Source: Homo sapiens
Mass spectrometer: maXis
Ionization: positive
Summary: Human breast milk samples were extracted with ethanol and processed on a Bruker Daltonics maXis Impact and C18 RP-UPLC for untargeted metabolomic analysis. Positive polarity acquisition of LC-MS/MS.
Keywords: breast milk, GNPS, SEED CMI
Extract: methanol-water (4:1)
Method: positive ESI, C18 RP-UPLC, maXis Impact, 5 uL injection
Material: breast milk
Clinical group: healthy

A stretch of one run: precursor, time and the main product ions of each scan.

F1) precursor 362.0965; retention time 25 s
#m/z	Intensity
85.0299	234
91.0406	185
97.0304	443
98.9764	202
119.0189	189
127.0386	344
145.0495	453
152.0228	242
158.9965	200
161.0277	246
170.9963	316
177.0066	259
182.0331	679
189.0066	446
191.0374	999
200.0423	526
201.0099	376
209.0496	180
213.0042	213
219.0182	422
237.0276	294
261.0278	727
263.0599	245
272.0634	377
279.0398	815
281.0700	174
321.0518	232
347.0935	176

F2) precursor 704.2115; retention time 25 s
#m/z	Intensity
145.0499	46
163.0597	178
325.1124	56
353.0911	55
362.0962	308
365.1048	999
366.1086	54

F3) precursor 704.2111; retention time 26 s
#m/z	Intensity
145.0495	61
163.0594	167
325.1118	61
353.0911	55
362.0961	300
365.1046	999
366.1092	64

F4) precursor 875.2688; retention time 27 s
#m/z	Intensity
353.0914	44
362.0964	999
363.0970	87
533.1539	121
533.6559	46

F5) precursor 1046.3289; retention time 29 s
#m/z	Intensity
163.0598	48
325.1145	42
343.1255	42
362.0966	999
363.0969	114
365.1053	167
533.1534	424
533.6544	157
534.1551	49

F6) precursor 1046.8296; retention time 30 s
#m/z	Intensity
163.0596	71
325.1118	65
343.1231	62
362.0972	999
363.1006	65
365.1049	135
533.1533	380
533.6584	198
534.1573	75

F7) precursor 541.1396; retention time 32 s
#m/z	Intensity
127.0359	120
138.0585	106
145.0539	284
163.0679	117
186.9649	107
198.9763	136
216.9837	104
228.9787	115
234.9909	258
252.9933	150
271.0511	119
277.0010	999
278.0008	147
279.0440	130
289.0005	168
293.0210	97
295.0091	291
297.0125	145
300.9997	149
337.0240	517
349.0229	160
361.0935	105
362.0858	106
365.1030	144
379.0318	823
381.0364	100
397.0430	588
398.0480	108

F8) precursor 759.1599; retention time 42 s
#m/z	Intensity
261.0253	214
261.0664	65
263.0303	63
279.0378	228
281.0548	54
282.0508	68
319.0130	65
321.0473	546
322.0480	104
353.1043	79
365.1123	222
381.1948	72
393.0636	127
417.0462	224
419.0440	240
430.9929	71
435.0575	429
436.0634	55
436.1043	74
437.0539	160
442.1006	67
458.4865	57
483.1016	999
484.1021	310
486.0979	55
567.5304	98
603.1427	474
723.1900	121

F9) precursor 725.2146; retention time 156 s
#m/z	Intensity
262.1008	108
301.0731	699
302.0770	48
447.1320	999
448.1373	310
477.0395	42
552.1143	42
567.1060	89
595.0237	42
635.2100	41

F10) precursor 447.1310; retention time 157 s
#m/z	Intensity
101.0293	66
115.0723	72
138.0503	62
159.9205	63
180.9928	72
211.0237	99
219.0201	65
262.1076	182
271.9334	60
282.9287	78
284.0016	73
288.9253	66
294.9973	75
313.0052	76
317.0308	80
335.0498	67
336.0682	64
343.0827	133
344.1021	71
347.0925	69
350.8609	68
353.0360	63
371.0686	254
372.0635	86
382.0963	71
383.9085	63
408.8055	67
447.1277	999

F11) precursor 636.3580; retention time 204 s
#m/z	Intensity
110.0714	405
169.1339	278
180.1152	186
181.0972	259
183.1485	555
205.1171	310
208.1089	452
209.0928	277
211.1455	220
252.1093	658
294.1792	433
322.1755	279
334.1885	236
363.2063	446
363.7077	221
365.2171	237
379.1749	229
392.2289	276
393.2145	441
420.2313	999
420.7321	591
421.2306	185
448.2310	681
449.2365	232
468.7543	296
469.2552	178
588.3514	435
627.3549	286

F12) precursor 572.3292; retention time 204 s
#m/z	Intensity
110.0712	192
155.0936	58
169.1310	80
183.1493	999
184.1530	129
205.1187	118
211.1435	500
252.1073	228
282.1812	281
308.1835	209
308.6894	73
325.1893	63
365.2053	514
365.7090	185
366.2068	72
377.2253	66
379.1707	144
379.2328	83
405.2241	110
413.7312	243
414.2288	72
448.2316	286
456.2804	113
456.7719	102
478.3034	153
519.2696	212
520.2734	63
545.2844	65

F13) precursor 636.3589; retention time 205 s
#m/z	Intensity
110.0714	887
159.1135	379
181.0991	380
183.1493	792
205.1185	583
208.1080	687
209.0922	544
211.1438	315
252.1090	760
280.1655	307
294.1823	700
321.1905	330
322.1748	588
334.1865	306
363.2101	479
363.7067	314
365.2146	401
379.1717	368
393.2170	534
420.2285	791
420.7302	770
448.2317	999
449.2310	295
468.7523	332
560.3587	380
588.3511	917
589.3497	389
627.3544	537

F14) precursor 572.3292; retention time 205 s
#m/z	Intensity
110.0706	422
169.1319	93
183.1483	999
184.1514	150
205.1166	162
211.1438	531
224.1115	117
252.1097	394
265.1315	110
282.1808	227
283.1812	80
294.1857	84
308.1828	354
334.1889	200
365.2080	352
365.7056	182
377.2301	125
379.1700	113
379.2325	121
405.2259	122
413.7349	195
448.2320	216
450.3063	82
456.2776	250
474.2493	87
478.2996	155
519.2670	323
545.2847	109

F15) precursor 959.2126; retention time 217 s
#m/z	Intensity
102.0595	57
183.1471	238
193.1328	50
211.1445	532
215.1447	43
286.1766	999
287.1833	92
288.1779	51
289.2935	44
344.1715	48
401.2418	47
504.2736	44
668.2913	43
683.8411	43
692.8679	40
694.3019	41
710.3239	42
745.9225	43
765.0062	48
787.6091	60
788.1166	49
801.6953	52
819.1284	49
827.0372	48
858.4132	123
858.9033	42
863.1404	57
863.6555	134

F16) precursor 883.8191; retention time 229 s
#m/z	Intensity
136.0759	418
169.1331	353
183.1485	490
197.1273	481
199.1811	602
205.1176	611
211.1439	490
227.1758	464
230.1139	664
280.1663	757
282.1819	477
298.1766	356
365.2073	424
426.2355	517
448.2274	436
572.3300	999
572.8331	416
589.3207	466
589.8225	383
615.3594	363
729.4039	522
730.4099	368
744.4008	515
744.8982	392
745.4044	382
804.4349	380
862.4756	754
863.4771	414

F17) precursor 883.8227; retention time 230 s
#m/z	Intensity
169.1342	687
183.1484	999
197.1286	599
199.1807	833
205.1176	953
211.1431	596
227.1764	712
230.1130	711
252.1100	492
280.1659	901
282.1797	398
298.1767	394
341.2188	362
365.2063	407
408.2211	379
426.2372	522
448.2302	596
540.7961	551
572.3313	906
572.8307	617
589.3199	658
638.8588	428
689.3806	399
729.4042	855
744.9003	476
753.4067	465
804.4380	509
862.4786	804

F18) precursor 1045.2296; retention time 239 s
#m/z	Intensity
132.0751	384
169.1335	493
183.1490	288
197.1267	375
243.1097	720
252.1072	371
280.1653	530
298.1765	290
372.1516	999
408.2249	318
426.2366	523
470.2681	288
485.2358	668
572.3342	323
572.8323	301
599.3207	277
644.8387	394
666.3578	317
711.4002	342
729.3959	299
783.4037	546
784.9365	394
785.4456	436
862.4807	437
863.4813	307
986.5097	275
995.5236	273
996.0236	293

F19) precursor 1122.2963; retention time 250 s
#m/z	Intensity
136.0767	506
199.1793	999
227.1773	526
282.1841	510
298.1776	634
325.1894	470
358.2411	489
372.1553	559
426.2309	485
448.2327	804
469.2768	558
470.2685	462
485.2409	629
572.3229	632
572.8223	498
573.3230	496
598.3173	804
599.3187	547
729.4004	467
740.3628	464
784.9386	595
785.4514	632
862.4730	661
863.4769	699
895.9945	481
896.4936	665
994.5535	484
1120.6257	680

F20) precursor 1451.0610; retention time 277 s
#m/z	Intensity
164.1053	100
183.1514	137
218.1388	94
226.1147	103
277.1904	999
278.1939	187
305.1836	915
306.1873	223
313.2126	114
323.1888	85
354.1790	131
515.3214	608
516.3210	149
552.3239	85
862.4962	93
1143.6624	79
1436.8177	91
1437.0586	457
1437.3378	405
1437.5604	606
1437.8265	233
1438.0548	486
1438.3132	347
1438.5846	182
1438.7932	153
1439.0468	90
1446.0256	90
1447.8344	78

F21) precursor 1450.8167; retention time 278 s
#m/z	Intensity
164.1052	251
183.1484	109
200.1280	100
226.1357	99
277.1900	954
278.1973	182
305.1844	999
306.1848	283
307.1901	124
323.1991	106
341.2098	102
354.1823	169
355.1866	102
402.2433	183
515.3231	450
516.3228	308
663.3814	135
862.4907	148
1416.5507	98
1436.8031	209
1437.0837	250
1437.3184	328
1437.5931	395
1437.8141	435
1438.0731	287
1438.3190	292
1438.5663	111
1449.0282	105

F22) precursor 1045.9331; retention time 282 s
#m/z	Intensity
157.1348	286
169.1353	359
198.1238	234
211.1429	243
226.1168	839
243.1476	313
280.1704	226
282.1805	219
298.2103	257
323.1713	529
325.1840	204
354.1776	999
408.2265	247
453.2421	528
572.3335	276
572.8372	225
604.3384	263
648.4444	234
663.3846	263
711.4004	223
711.7479	263
729.4197	214
785.4608	216
862.4745	373
873.5469	321
890.5276	219
905.4826	306
1039.1215	306

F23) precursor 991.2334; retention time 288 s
#m/z	Intensity
101.0733	81
183.1621	99
209.1006	99
211.1472	287
226.1183	643
257.1261	109
309.1546	74
323.1662	97
327.1651	147
341.2547	92
353.2226	84
356.1889	81
410.2524	91
436.2475	261
437.2542	125
440.2505	126
441.2402	109
458.2634	999
459.2740	98
599.3047	73
600.2936	82
615.3587	91
668.4062	105
692.4086	95
720.4054	99
862.0078	82
893.5164	74
930.5403	112

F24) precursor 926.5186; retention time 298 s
#m/z	Intensity
110.0703	139
129.1036	257
183.1480	472
197.1270	254
198.1244	277
200.1390	139
211.1435	360
226.1172	999
226.1541	173
227.1285	164
228.1344	164
233.1311	161
245.1249	179
260.1041	126
326.1867	146
327.1664	159
345.1755	271
354.1812	307
357.1799	131
436.2539	420
453.2439	134
508.2271	131
598.3002	132
624.3694	212
640.3839	154
845.4277	139
862.4708	128
922.4747	155

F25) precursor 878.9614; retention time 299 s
#m/z	Intensity
86.0934	172
129.0988	171
169.1328	161
171.1113	153
183.1496	731
197.1254	231
198.1252	186
205.1171	144
211.1441	287
212.1390	149
226.1181	999
226.1532	285
227.1255	224
227.1533	172
233.1338	150
245.1281	278
323.1721	192
354.1755	287
421.2802	212
437.2581	158
453.2426	141
507.2286	147
511.2844	288
533.3040	190
598.3011	193
624.3661	275
625.3716	138
873.5563	135

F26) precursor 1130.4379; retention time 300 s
#m/z	Intensity
110.0732	119
183.1479	400
198.1243	256
211.1432	287
226.1187	999
227.1236	300
240.0982	118
323.1766	153
325.1859	117
366.1407	122
408.2578	146
436.2542	760
437.2570	158
440.2523	123
441.2471	125
452.2840	145
458.2602	933
459.2571	268
470.2442	137
511.2860	130
581.2780	136
598.2927	165
624.3779	123
640.3816	163
668.3989	151
669.4011	124
893.5053	489
894.5004	237

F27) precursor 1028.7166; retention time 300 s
#m/z	Intensity
169.1346	381
183.1488	562
197.1282	132
198.1227	218
199.1452	157
211.1447	431
226.1173	999
226.1515	157
227.1168	184
228.1299	121
323.1724	314
339.2002	122
355.1671	128
367.2276	136
408.2725	135
422.2390	168
436.2583	351
452.2857	159
453.2452	150
470.2382	140
511.2863	121
535.3177	184
550.3275	136
598.2997	138
624.3771	237
663.4021	148
687.3801	128
729.4061	145

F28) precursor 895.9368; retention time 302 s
#m/z	Intensity
101.0714	118
169.0966	97
169.1305	95
183.1488	505
198.1232	191
209.0876	102
211.1446	461
217.1362	100
226.1196	999
226.1518	213
227.1238	146
245.1282	157
268.1642	112
282.1814	109
309.1576	95
323.1720	223
339.2012	142
342.1815	112
354.1749	193
408.2575	113
436.2654	142
437.2491	101
438.2391	114
507.2195	150
565.3219	107
598.2977	153
624.3674	127
663.3859	96

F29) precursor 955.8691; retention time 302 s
#m/z	Intensity
169.1320	139
183.1484	416
197.1280	127
198.1235	159
200.1380	109
211.1450	311
212.1375	117
217.1356	138
226.1191	999
226.1535	159
227.1115	112
233.1316	181
242.1499	118
246.1302	123
261.1194	173
268.1622	136
280.1679	143
323.1701	151
327.1684	140
339.2031	212
354.1774	198
410.2359	108
436.2548	350
507.2154	115
511.2818	129
624.3627	155
697.3682	123
946.5341	134

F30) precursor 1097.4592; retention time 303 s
#m/z	Intensity
110.0717	193
169.1352	227
183.1481	537
197.1262	138
198.1249	235
211.1444	514
215.1377	127
226.1201	999
227.1214	142
230.1124	126
245.1319	143
309.1565	127
323.1721	391
324.2272	128
325.1849	125
327.1648	172
339.2025	156
354.1754	189
408.2605	124
436.2519	269
453.2493	192
507.2245	225
511.2873	258
552.3129	157
598.3063	227
624.3645	259
1059.6152	203
1060.6227	159

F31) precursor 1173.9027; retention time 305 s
#m/z	Intensity
101.0744	238
115.0842	141
129.1024	137
136.0776	232
183.1464	357
211.1439	590
212.1396	183
226.1178	999
226.1569	177
257.1245	159
323.1706	205
339.2000	290
341.1862	137
354.1758	219
408.2247	139
436.2541	324
440.2458	195
470.2406	179
487.2697	156
507.2239	165
511.2836	342
534.3077	143
598.3016	297
640.3790	299
893.9919	130
946.5007	134
968.5713	132
1059.6331	132

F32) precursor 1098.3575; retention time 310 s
#m/z	Intensity
101.0696	208
169.1333	208
183.1464	537
211.1423	400
226.1177	999
227.1187	192
245.1355	267
252.1077	212
268.1244	173
323.1737	219
327.1680	176
339.1984	215
354.1858	243
367.2310	170
399.2244	154
408.2254	185
410.2317	161
436.2574	408
437.2563	182
453.2594	166
470.2317	171
598.3066	318
624.3711	262
669.3703	153
697.3674	295
729.3966	196
862.4762	332
1059.6028	183

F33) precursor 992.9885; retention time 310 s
#m/z	Intensity
101.0705	114
110.0714	146
115.0876	158
136.0789	106
169.1320	248
183.1488	412
198.1231	181
211.1444	333
217.1338	117
226.1176	999
226.1565	129
243.1425	135
268.1267	158
268.1640	116
286.1394	135
309.1545	109
323.1723	230
327.1658	156
354.1758	159
356.1909	122
399.2211	129
410.2414	108
436.2549	247
453.2442	164
511.2834	128
572.3303	107
598.2982	121
624.3714	214

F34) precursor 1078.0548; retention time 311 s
#m/z	Intensity
169.0968	155
183.1494	361
197.1264	177
198.1244	208
203.1231	184
211.1433	385
226.1167	999
227.1178	186
243.1404	119
245.1291	251
257.1242	244
268.1276	216
286.1385	159
323.1735	211
327.1672	187
354.1765	172
365.2050	113
382.2418	128
408.2615	181
421.2828	128
436.2536	223
453.2361	172
507.2232	132
511.2852	278
565.3109	135
624.3679	146
697.3800	116
905.4930	121

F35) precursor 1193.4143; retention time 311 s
#m/z	Intensity
136.0746	285
183.1494	619
211.1442	411
226.1192	999
227.1214	242
268.1275	743
286.1389	584
323.1694	424
354.1786	343
363.1996	217
381.2140	466
382.2174	277
399.2227	833
400.2235	299
436.2542	786
458.2583	294
471.2448	288
507.2222	272
511.2880	357
572.3380	282
624.3696	327
625.3672	214
697.3676	224
862.4739	238
970.0345	295
1059.6215	320
1143.6390	481
1144.6503	290

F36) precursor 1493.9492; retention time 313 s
#m/z	Intensity
115.0861	172
183.1483	431
185.0891	183
211.1430	253
226.1190	999
257.1208	146
268.1296	440
286.1411	296
323.1748	224
327.1703	165
353.2226	156
354.1804	190
371.2367	176
381.2090	442
382.2172	289
399.2216	507
408.2627	184
436.2571	550
440.2516	174
511.2907	148
598.3068	153
599.2989	190
624.3765	299
697.3631	172
906.4428	165
1059.6144	157
1292.6985	168
1293.0201	238

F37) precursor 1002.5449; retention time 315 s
#m/z	Intensity
86.0973	159
183.1471	537
198.1214	187
199.1814	148
203.1185	170
205.1167	180
211.1447	467
226.1168	999
227.1182	263
233.1289	145
243.1411	285
261.1223	219
268.1266	420
286.1379	188
309.1521	153
323.1759	222
339.1992	214
354.1725	235
355.1828	191
381.2165	182
436.2573	277
453.2487	294
470.2423	214
507.2321	153
511.2869	225
830.4413	143
863.4903	160
890.5164	148

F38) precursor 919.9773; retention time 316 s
#m/z	Intensity
84.0809	149
115.0852	161
159.0899	163
183.1478	367
197.1288	127
211.1419	611
212.1397	129
226.1170	999
226.1541	212
233.1236	149
243.1453	264
245.1296	206
260.1000	160
294.1826	143
323.1719	389
324.2291	135
327.1682	135
354.1790	287
381.2150	143
436.2566	241
453.2427	170
470.2316	130
511.2843	240
578.2913	174
598.2914	140
624.3685	165
640.3577	150
830.4448	128

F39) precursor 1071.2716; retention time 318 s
#m/z	Intensity
169.1336	276
183.1487	552
198.1223	176
211.1454	322
217.1325	114
226.1184	999
226.1545	205
245.1315	163
268.1664	195
309.1531	192
323.1741	312
324.2264	119
327.1728	129
339.1997	125
354.1745	119
410.2371	157
436.2555	316
453.2445	193
454.2591	127
471.2502	127
473.2391	126
480.3287	127
507.2149	210
511.2899	135
578.3037	126
598.3039	146
624.3730	114
946.5422	120

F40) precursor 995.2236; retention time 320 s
#m/z	Intensity
169.1332	420
183.1499	469
198.1242	345
211.1444	362
212.1426	165
226.1189	999
226.1498	238
227.1271	156
230.1133	149
268.1663	360
318.1423	150
323.1717	444
327.1685	200
340.1612	222
363.1653	206
436.2549	362
437.2212	161
453.2476	279
470.2512	194
533.3081	178
578.3146	208
599.3136	157
624.3715	242
669.3958	150
683.3774	188
729.4018	270
776.4628	174
946.5378	151

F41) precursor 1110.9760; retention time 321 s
#m/z	Intensity
101.0710	129
115.0844	114
169.0968	172
183.1491	261
198.1240	178
200.1356	126
205.1175	146
211.1439	257
226.1171	999
228.1354	122
268.1637	294
298.1770	139
323.1724	138
325.1869	121
340.1588	119
354.1761	125
367.2373	154
410.2393	249
419.2293	115
436.2638	168
453.2479	205
480.3165	145
566.3342	175
578.2913	129
624.3616	117
729.4025	126
777.4666	133
911.5018	115

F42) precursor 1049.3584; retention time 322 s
#m/z	Intensity
136.0751	232
183.1483	206
197.1288	289
207.1113	151
211.1446	513
215.1371	162
217.1337	232
226.1188	999
226.1535	149
227.1017	175
245.1339	165
309.1563	173
327.1666	224
339.1982	179
340.1655	151
354.1792	330
367.2213	259
410.2468	153
436.2605	380
453.2430	221
454.2531	154
465.2094	192
473.2451	215
511.2831	177
598.3033	168
624.3766	166
648.4436	168
697.3755	197

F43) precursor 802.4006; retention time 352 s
#m/z	Intensity
220.0405	160
250.0514	85
268.0581	43
337.2730	999
338.2748	295
556.3129	76

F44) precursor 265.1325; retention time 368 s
#m/z	Intensity
84.9604	49
119.0179	56
130.9993	59
133.0207	42
137.0179	60
151.0260	54
152.0104	52
153.0035	52
154.0204	43
155.9369	55
173.1083	50
205.0736	45
211.0977	130
213.1272	48
229.1140	204
230.1136	61
247.1203	800
248.1270	102
265.1313	999

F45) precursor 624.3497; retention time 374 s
#m/z	Intensity
337.2719	50
477.9872	51
540.0048	130
622.0272	999

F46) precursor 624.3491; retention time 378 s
#m/z	Intensity
136.0763	43
337.2738	70
455.9851	43
477.9888	52
540.0024	143
622.0282	999

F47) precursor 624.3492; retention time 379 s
#m/z	Intensity
337.2728	80
393.9732	41
455.9850	41
475.9857	41
477.9931	50
540.0056	140
558.0215	57
622.0286	999

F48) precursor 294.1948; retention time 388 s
#m/z	Intensity
79.0525	63
95.0864	276
98.9750	81
100.9888	93
112.0327	79
112.9912	128
130.9996	393
149.0115	223
153.0029	65
159.0107	55
167.0218	627
169.0237	95
185.0282	112
187.1143	56
193.0733	65
205.0498	82
223.0499	330
239.1348	210
251.1271	58
257.1454	426
257.2268	58
258.1475	143
258.2189	70
265.1263	85
275.1524	999
275.2134	62
276.1588	290
281.1586	57

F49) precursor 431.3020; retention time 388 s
#m/z	Intensity
112.0274	189
131.0018	606
149.0097	285
153.0063	106
161.0996	97
166.1027	97
167.0230	890
183.1687	178
185.0270	106
203.1122	463
205.0406	97
223.0476	999
224.0538	177
239.1329	187
241.0626	101
257.1412	324
257.2114	170
275.1519	887
276.1561	168
277.1610	138
293.1610	560
294.1943	209
303.7049	106
311.1769	140
313.1663	136
331.1753	457
349.1882	547
350.1889	140

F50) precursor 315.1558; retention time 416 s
#m/z	Intensity
105.0330	123
109.1024	42
113.0966	42
126.9846	45
149.0591	122
229.1136	61
239.1332	102
253.0905	92
257.1423	311
271.0974	114
272.1079	47
273.1153	49
275.1507	999
276.1559	128
292.1249	47
293.1642	373
294.1631	49
309.1319	62

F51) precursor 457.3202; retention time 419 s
#m/z	Intensity
239.1314	146
257.1415	274
258.1469	69
275.1526	999
276.1562	98
277.1875	84
293.1632	485
